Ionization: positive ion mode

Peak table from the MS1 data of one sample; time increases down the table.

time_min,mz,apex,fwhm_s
16.26,380.329,1.9e1,5
16.26,528.547,1.9e1,4
16.26,112.520,1.5e1,4
16.26,136.019,1.3e1,7
16.27,660.626,4.1e1,9
16.27,532.482,2.8e1,12
16.27,570.596,2.2e1,6
16.27,507.467,1.9e1,5
16.27,742.709,1.8e1,5
16.27,509.483,1.4e1,3
16.27,100.010,1.0e1,5
16.28,582.595,5.4e1,8
16.28,406.326,5.1e1,6
16.28,563.516,3.1e1,7
16.28,575.520,2.5e1,8
16.28,250.178,1.8e1,5
16.28,341.260,1.5e1,4
16.28,653.707,1.0e1,3
16.29,646.607,5.2e1,4
16.29,619.585,4.6e1,10
16.29,635.617,4.3e1,15
16.29,718.699,3.1e1,4
16.29,651.540,1.9e1,3
16.29,441.314,1.4e1,6
16.30,638.638,4.8e1,5
16.30,614.552,4.2e1,5
16.30,670.614,3.4e1,6
16.30,680.698,3.3e1,9
16.30,112.087,2.5e1,23
16.30,313.240,2.3e1,4
16.30,683.598,1.6e1,4
16.30,927.214,1.6e1,5
16.30,634.615,5.0e1,3
16.30,633.150,2.7e1,3
16.30,112.514,1.2e1,2
16.31,496.481,2.8e1,3
16.31,401.283,2.6e1,6
16.31,506.463,2.0e1,3
16.31,495.318,1.9e1,5
16.31,470.463,9.1e0,4
